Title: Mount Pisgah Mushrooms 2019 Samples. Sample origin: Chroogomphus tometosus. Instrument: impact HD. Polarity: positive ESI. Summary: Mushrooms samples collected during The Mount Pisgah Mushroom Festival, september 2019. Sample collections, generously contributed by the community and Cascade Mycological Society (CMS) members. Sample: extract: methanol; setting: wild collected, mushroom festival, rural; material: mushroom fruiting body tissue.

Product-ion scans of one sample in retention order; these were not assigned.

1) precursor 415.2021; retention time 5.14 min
223.0036,9999
339.1824,4099
222.0586,2702
415.2018,1929
224.0068,1191
179.0085,783
340.1853,642
81.0371,641
196.0406,591
373.1593,566
95.0547,525
374.1641,357
371.2105,356
137.1058,339
205.0297,333
391.1695,321

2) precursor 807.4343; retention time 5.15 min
415.2020,9999
223.0034,4077
339.1826,2656
416.2055,2522
340.1859,608
417.2092,420
224.0072,351

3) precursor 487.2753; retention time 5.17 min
100.0457,9999
220.0426,7973
295.0797,5732
251.0869,3945
176.0489,3877
144.0407,3735
264.0358,2065
246.0235,1448
221.0458,1110
218.0268,1013
192.0454,965
296.0863,850
191.1593,779
292.0686,734
142.0250,677
101.0487,657
81.0373,622
222.0571,619
252.0900,534
98.0300,521
84.0117,507
412.2410,476

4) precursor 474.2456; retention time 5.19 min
282.0469,9999
220.0424,4033
264.0352,3869
218.0266,3144
174.0332,1478
283.0505,1402
236.0386,1286
176.0124,1132
265.0388,548
221.0459,498
219.0299,367
190.0294,324
152.0101,303

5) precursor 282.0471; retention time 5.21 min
176.0124,9999
174.0329,2873
218.0266,2118
164.0112,1681
190.0295,1675
220.0419,1114
146.0355,1032
148.0149,851
177.0155,819
162.0310,765
124.0132,336
84.9957,301

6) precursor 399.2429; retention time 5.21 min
199.0529,9999
142.9845,4431
98.9544,3925
124.9737,2754
101.0661,2531
299.1489,2213
109.0709,1180
83.0535,1163
180.9914,794
133.0739,671
121.0711,662
200.0562,651
119.0547,601
105.0408,561
217.0287,462
243.0838,455
149.1090,438
157.0764,412
189.1456,409
81.0388,406
163.1239,389
276.0020,385

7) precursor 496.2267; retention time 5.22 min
260.0370,9999
452.2347,3386
304.0318,2142
453.2385,1210
261.0415,1155
306.0836,842
259.0542,695
282.0470,615
294.0143,592
312.0280,417
305.0346,374
276.0045,350
158.9818,326

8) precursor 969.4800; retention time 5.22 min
452.2347,9999
496.2266,7846
260.0377,5346
304.0308,3379
497.2295,2357
453.2391,2264
261.0411,623
498.2334,469
451.2501,467
479.2018,450
454.2421,420
495.2424,369
305.0324,345

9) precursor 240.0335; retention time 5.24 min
164.0114,9999
166.0257,4502
176.0110,4309
136.0145,3420
108.9981,2917
148.0157,2387
136.9971,1680
194.0220,1638
123.0155,1466
165.0176,1280
137.0202,1074
150.0304,1046
178.0275,1032
108.0144,984
139.0150,984
167.0297,901
210.0171,668
95.0565,660
107.0222,660
105.0407,558
110.0308,550
115.0247,550

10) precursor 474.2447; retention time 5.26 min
282.0469,9999
220.0424,6655
264.0352,5966
218.0266,4318
174.0331,2221
281.0628,2221
236.0381,1775
176.0124,1733
283.0509,1333
196.0401,1084
265.0384,879
221.0457,805
176.0489,796
130.0234,767
280.0675,759
246.0228,559
219.0302,535
190.0296,519
152.0104,511
81.0376,495
192.0447,419
178.0274,387

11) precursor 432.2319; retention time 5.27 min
240.0339,9999
194.0245,2595
241.0367,1301
222.0218,1166
164.0114,1034
166.0266,1015
430.2574,871
385.2620,821
178.0273,785
429.2549,721
176.0116,690
210.0204,671
386.2654,580
182.0585,575
236.0749,547
88.0082,498
237.0778,488
242.0854,470
95.0555,411
109.0727,387
212.0357,359
353.2340,316

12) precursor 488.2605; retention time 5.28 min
296.0634,9999
232.0436,5351
234.0587,1770
278.0520,1456
297.0668,1328
204.0462,1269
250.0556,1263
188.0502,902
233.0467,810
206.0616,696
81.0374,346
163.0164,342
189.0341,336
152.0103,308

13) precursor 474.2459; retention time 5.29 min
282.0472,9999
264.0356,7245
220.0426,7089
218.0268,4733
281.0634,3359
174.0333,2210
236.0391,1756
176.0125,1582
283.0503,1341
176.0493,1319
130.0236,1234
280.0673,1147
221.0451,991
265.0383,983
246.0235,720
81.0371,611
164.0116,605
219.0308,555
234.0592,472
190.0299,463
152.0098,441
192.0459,438

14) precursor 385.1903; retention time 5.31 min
192.9903,9999
385.1900,3479
383.1964,1203
193.9944,906
211.0001,325

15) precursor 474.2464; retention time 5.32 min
282.0473,9999
264.0356,8315
220.0423,7973
218.0269,5336
281.0633,4526
174.0330,2512
236.0390,2004
176.0124,1736
283.0510,1656
176.0492,1531
265.0392,1208
280.0675,1124
221.0453,1072
130.0233,1063
246.0231,889
152.0099,779
190.0289,680
192.0447,677
178.0284,669
81.0374,667
234.0581,627
219.0302,615

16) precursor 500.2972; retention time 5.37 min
224.0374,9999
178.0284,4126
191.1593,1998
225.0408,1154
251.1847,711
233.1728,581
135.0914,565
109.0725,522
196.0407,494
107.0567,452
179.0319,395
150.0307,384
215.1602,338
180.0439,336
95.0549,323
192.1625,318

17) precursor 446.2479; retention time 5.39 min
210.0207,9999
164.0114,6303
254.0506,6020
211.0238,960
182.0238,823
165.0148,660
255.0538,659
192.0089,633
136.0139,468
81.0374,412
190.0295,376
192.0448,360
95.0553,329
236.0377,324

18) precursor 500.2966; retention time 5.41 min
307.0804,9999
116.0428,4355
224.0374,4245
192.0085,2500
164.0113,2462
178.0286,1817
308.0846,1393
191.1595,1100
265.0197,662
306.0844,649
204.9940,528
95.0551,473
81.0381,467
135.0908,446
225.0424,443
121.0746,435
232.9925,416
117.0464,378
261.0714,355
109.0730,349
137.1072,346
149.1076,339

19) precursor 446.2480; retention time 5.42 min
210.0208,9999
254.0500,6298
164.0114,5839
255.0537,1065
211.0250,1009
182.0248,753
192.0088,560
165.0143,493
102.0252,441
251.9802,440
190.0285,410
95.0548,388
81.0375,372
136.0129,343
236.0385,334
191.1582,324
192.0459,313

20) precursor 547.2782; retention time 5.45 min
146.0354,9999
210.0210,1141
147.0394,1001
502.2215,860
191.1588,663
359.0275,587
246.0729,325
355.0815,303
95.0557,301

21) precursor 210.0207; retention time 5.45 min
164.0115,9999
136.0138,8573
108.0150,2097
137.0166,928
109.0002,688

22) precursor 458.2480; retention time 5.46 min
266.0509,9999
220.0426,6889
264.0821,2181
267.0533,1852
109.0716,1428
81.0368,1211
149.1080,1194
107.0578,1017
191.1595,997
95.0554,992
208.0409,985
105.0399,945
137.1082,940
135.0904,901
394.1643,879
240.0700,835
458.2467,810
268.0689,798
175.0164,793
226.0533,781
164.0115,724
222.0572,695

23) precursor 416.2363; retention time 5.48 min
224.0375,9999
164.0118,9135
222.0585,2324
206.0251,2206
225.0404,1227
196.0386,886
165.0143,785
95.0545,580
136.0127,577
416.2315,574
109.0714,531
178.0298,515
204.0106,466
81.0375,381
205.0343,323
223.0646,323

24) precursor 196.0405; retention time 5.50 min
124.0128,9999
123.0169,8217
168.0428,5263
150.0312,3259
95.0190,2178
96.0129,1214
153.0184,1115
125.0183,1113
151.0142,1028
178.0282,892
152.0118,705
121.0743,592
196.0403,564
81.9975,544
91.0225,512
136.0141,421
169.0449,384
108.9997,380
165.0208,373
135.0185,321
107.0194,310
106.0468,304

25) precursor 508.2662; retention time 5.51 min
316.0697,9999
210.0210,5869
107.0201,4284
317.0723,1794
164.0112,1584
165.0319,1435
256.0447,684
81.0376,640
211.0242,568
152.0106,563
326.1281,520
288.0723,511
95.0557,501
274.0572,429
135.0907,421
108.0239,411
147.0201,409
321.0959,390
109.0726,358
123.0167,353
276.0729,338
191.1586,337

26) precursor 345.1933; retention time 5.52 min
345.1931,9999
301.2005,3095
302.2052,514
139.9823,378
152.9926,359
303.1498,307
152.0091,246
269.1756,240
304.1514,237
321.1664,225
187.0917,215
285.1374,206
70.0390,160
95.0549,132
266.2636,113
340.1755,113
108.9963,108
287.1501,106
306.1698,105
286.1480,104
159.0109,99
145.0779,98

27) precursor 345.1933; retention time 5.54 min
345.1962,9999
152.0102,3095
154.0270,2446
133.0733,2255
93.0384,2000
105.0409,1911
81.0344,1809
124.0104,1809
301.2039,1758
343.2143,1528
119.0562,1413
135.0928,1350
152.9925,1325
283.1854,1274
111.0519,1261
137.1064,1223
266.2668,1095
95.0539,1069
121.0736,1044
146.0782,1032
107.0598,993
147.0804,981

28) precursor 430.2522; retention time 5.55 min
238.0544,9999
176.0492,5878
220.0425,3886
236.0743,1579
239.0569,1356
152.0106,1278
240.0331,721
177.0515,691
192.0451,677
221.0463,477
148.0518,450
81.0368,375
218.0639,355
87.0125,342
124.0123,335
236.0373,320
428.2708,319
210.0567,309

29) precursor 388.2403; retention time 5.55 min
196.0405,9999
168.0432,2878
197.0439,1180
178.0285,749
150.0300,399
123.0168,310

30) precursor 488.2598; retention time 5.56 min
296.0631,9999
218.0264,2971
264.0351,2019
220.0423,1800
297.0669,1455
236.0383,1174
254.0507,1053
250.0554,995
278.0519,928
174.0330,897
176.0126,768
234.0595,723
190.0299,660
145.0245,629
191.1592,429
208.0418,366
219.0301,334
265.0373,327
192.0450,303

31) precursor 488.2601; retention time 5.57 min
296.0634,9999
218.0268,3896
264.0352,2925
220.0425,2614
297.0668,1448
174.0332,1252
250.0553,1229
176.0126,1120
145.0248,934
236.0383,749
278.0514,745
234.0593,684
190.0291,556
219.0299,518
265.0380,417
221.0461,354
246.0235,312

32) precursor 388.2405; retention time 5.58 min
196.0404,9999
168.0428,3061
197.0437,1020
178.0280,823
150.0302,528
169.0466,301

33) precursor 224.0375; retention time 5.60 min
178.0282,9999
123.0169,8036
150.0308,7670
151.0152,2654
222.1671,1872
95.0186,1401
109.0001,824
124.0171,803
179.0322,654
108.0149,550
136.0138,528
122.0324,420
224.0370,392
164.0113,383
196.0402,382
81.0010,319
152.0162,316

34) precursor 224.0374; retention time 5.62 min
178.0284,9999
123.0169,8827
150.0305,8134
222.1673,3549
151.0144,2522
95.0182,1349
124.0171,848
179.0328,808
108.9985,776
136.0143,685
122.0327,516
224.0380,443
81.0008,360
108.0171,325
164.0114,302

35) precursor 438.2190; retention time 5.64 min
246.0214,9999
247.0243,1378
420.3032,1040
202.0266,908
95.0554,580
121.0748,576
330.0442,496
250.0545,490
105.0399,471
104.0415,454
89.0116,391
399.1196,377
421.3066,370
328.2154,321
137.1064,310
154.9834,310
374.2983,306

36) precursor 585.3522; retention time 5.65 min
130.0599,9999
220.0426,7118
281.0988,4438
325.0914,3769
128.0441,3491
172.0386,2496
176.0491,2005
174.0545,1791
238.0543,1659
264.0356,1188
222.0582,1053
192.0442,1004
221.0459,939
263.0880,732
212.0371,714
282.1022,624
131.0627,546
81.0371,533
326.0950,493
246.0240,485
166.0268,466
154.0263,452

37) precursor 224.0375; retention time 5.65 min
222.1673,9999
123.0171,7670
178.0280,7328
150.0308,4506
151.0133,1736
95.0181,1205
136.0130,740
108.9991,667
124.0149,623
108.0159,505
179.0313,494
122.0316,343
70.0308,340
148.0894,324

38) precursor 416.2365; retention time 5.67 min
224.0379,9999
178.0286,7153
225.0410,1191
150.0309,907
179.0320,799
196.0406,701
151.0150,331

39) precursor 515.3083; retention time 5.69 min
323.1129,9999
206.0631,8686
324.1154,2110
207.0651,967
95.0548,793
121.0731,770
184.0513,746
149.1085,651
81.0382,639
178.0699,595
152.0087,581
191.1612,565
224.0393,553
515.3107,537
135.0916,528
164.0126,516
220.0822,493
109.0722,488
277.1081,486
180.9927,479
513.2964,479
252.0308,467

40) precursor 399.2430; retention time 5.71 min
399.2424,9999
381.2326,1515
210.0210,1339
164.0112,762
382.2347,477
81.0377,188
339.2209,142
181.0301,127
191.1593,120
147.0929,119
135.0898,116
182.0278,116
133.0751,114
138.9768,108
187.0928,100
149.1088,98
109.0736,97
95.0542,91
121.0734,89
139.0113,88
180.9893,83
137.1045,78

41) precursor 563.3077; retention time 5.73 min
259.0537,9999
519.3156,3681
260.0570,1346
520.3190,1294
303.0467,429
246.0453,331

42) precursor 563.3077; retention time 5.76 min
259.0534,9999
519.3149,3423
520.3198,1367
260.0569,1252
236.0386,1162
192.0449,748
371.1139,428
303.0448,412
190.0289,377
246.0442,363

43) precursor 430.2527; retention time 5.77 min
238.0539,9999
192.0449,5732
236.0754,2546
226.0166,2265
239.0570,1584
164.0484,1171
193.0488,685
124.0125,675
191.1594,635
428.2713,594
218.0626,591
152.0100,587
210.0573,559
165.0308,519
121.0729,504
137.0351,420
207.0093,416
194.0594,415
224.0370,406
147.0918,394
95.0556,385
240.0352,367

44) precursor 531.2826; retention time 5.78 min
130.0387,9999
131.0419,1049
210.0205,1029
337.1281,744
164.0117,488
339.0870,306

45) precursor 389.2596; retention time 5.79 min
196.0405,9999
168.0427,2751
197.0412,1174
351.1841,926
231.0480,726
178.0280,725
150.0297,532
95.0550,475
327.1876,475
369.1957,434
191.1612,419
135.0898,413
151.0140,405
233.0621,404
121.0729,381
285.1678,368
137.1073,345
124.0128,318
123.0178,314
149.1071,311
109.0725,307
299.1151,301

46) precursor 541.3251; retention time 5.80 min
281.0632,9999
264.0356,8188
220.0426,6298
218.0269,2373
130.0237,2193
176.0492,2080
282.0664,1608
246.0238,1258
265.0389,1135
174.0331,1006
86.0284,992
237.0698,806
236.0391,793
221.0460,719
176.0125,575
128.0076,559
192.0453,455
235.0549,451
154.0252,450
266.0496,422
178.0287,405
81.0377,374

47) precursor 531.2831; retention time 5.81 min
130.0387,9999
337.1288,8730
220.0786,5039
268.0308,3227
338.1324,1279
164.0110,1271
131.0425,972
250.0180,876
210.0198,871
221.0826,712
269.0326,619
176.0133,592
222.0219,544
152.0103,507
339.0857,390
188.0503,315
178.0268,308

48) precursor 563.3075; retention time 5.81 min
259.0537,9999
519.3161,3452
520.3190,1329
260.0584,1038
437.1877,802
236.0386,474
246.0225,438
306.0844,411
244.9884,397
192.0446,372
303.0450,365
247.0057,335

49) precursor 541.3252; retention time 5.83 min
282.0472,9999
264.0352,5136
220.0423,4194
224.0376,3193
281.0627,3161
218.0268,2178
178.0282,1283
283.0506,1224
236.0385,1035
174.0333,868
130.0236,704
176.0487,693
265.0382,640
176.0122,552
221.0459,530
222.0219,482
246.0239,426
266.0495,349
237.0700,305
149.1082,303
152.0105,300

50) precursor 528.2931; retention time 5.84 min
268.0304,9999
250.0190,2785
130.0390,2741
222.0215,2064
176.0125,1537
269.0338,1520
266.0513,1001
164.0115,806
208.0047,729
337.1281,597
220.0431,570
178.0287,549
81.0372,444
251.0223,353
220.0784,349
210.0204,345
270.0406,343
267.0500,306

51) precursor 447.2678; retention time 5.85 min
252.0708,9999
206.0618,4655
253.0738,2010
109.0722,804
178.0655,799
164.0114,756
207.0646,749
149.1086,574
123.0891,562
95.0553,545
121.0734,501
224.0733,433
135.0906,424
81.0370,409
210.0198,372
254.0759,334
254.0507,328

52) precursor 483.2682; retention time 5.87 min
223.0034,9999
407.2480,6684
483.2669,4572
408.2508,2036
224.0080,856
179.0098,518
439.2750,447
241.0141,404
246.0693,388
409.2532,355

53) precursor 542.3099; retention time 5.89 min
282.0470,9999
264.0351,5126
220.0423,4189
281.0625,2527
218.0263,2308
283.0505,1534
236.0386,1185
174.0329,921
176.0128,707
265.0392,656
176.0479,611
130.0233,516
221.0462,490
224.0373,410
81.0378,392
266.0502,351
178.0284,333
246.0238,324

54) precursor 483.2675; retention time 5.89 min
223.0032,9999
407.2478,5844
483.2698,3835
408.2514,1920
224.0076,1177
224.0382,1033
246.0720,829
179.0103,695
121.0727,637
481.2895,620
466.2868,534
409.2467,517
222.0620,505
444.2444,476
81.0362,445
439.2682,445
95.0553,382
204.9961,330
191.1564,319

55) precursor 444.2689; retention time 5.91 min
252.0708,9999
206.0620,5146
253.0737,1409
178.0647,729
207.0654,668
164.0113,483
224.0742,460

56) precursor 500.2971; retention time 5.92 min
240.0337,9999
194.0246,1799
241.0368,1197
222.0221,859
164.0114,737
210.0206,652
178.0284,488
176.0127,477
166.0272,456
88.0080,324

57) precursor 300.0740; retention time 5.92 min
91.0233,9999
103.0247,4414
152.0100,2934
226.0679,2656
300.0741,1854
131.0228,1584
164.0116,1421
107.0201,1357
254.0650,1180
124.0120,1063
79.0209,1053
92.0280,1025
208.0571,842
180.0616,781
176.0113,778
171.0563,687
236.0527,617
120.0529,588
209.0399,550
199.0553,547
198.0677,544
153.0466,500

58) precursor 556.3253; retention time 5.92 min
296.0630,9999
232.0438,2573
297.0659,1572
278.0517,1369
363.1447,1359
300.0739,1052
234.0585,1025
250.0557,651
204.0455,520
95.0558,464
364.1503,433
220.0759,418
149.1081,388
298.0695,381
81.0374,380
206.0597,378
233.0477,378
477.1873,371
301.0753,335
188.0506,321
295.0802,304

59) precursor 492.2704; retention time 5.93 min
300.0739,9999
301.0772,1867
91.0233,1847
254.0656,1074
272.0774,573
152.0103,540
131.0228,500
226.0692,344

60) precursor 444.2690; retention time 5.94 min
252.0710,9999
206.0620,4904
253.0742,1467
207.0645,695
178.0646,693
164.0116,587
224.0741,427

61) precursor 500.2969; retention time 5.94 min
240.0332,9999
194.0242,1849
241.0363,1378
222.0212,806
164.0111,788
483.2708,763
210.0211,619
465.2587,564
212.0378,480
149.1084,399
178.0271,395
191.1590,381
249.1336,363
109.0723,343
483.2105,340
88.0078,336
166.0256,336
135.0903,335
95.0529,322

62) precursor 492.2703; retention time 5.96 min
300.0740,9999
301.0773,1909
91.0231,1620
254.0655,937
272.0767,495
280.0467,479
152.0105,478
131.0232,398
226.0685,359

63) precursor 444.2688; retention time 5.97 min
252.0706,9999
206.0620,4677
253.0739,1434
178.0644,828
164.0114,606
207.0650,564
224.0736,417
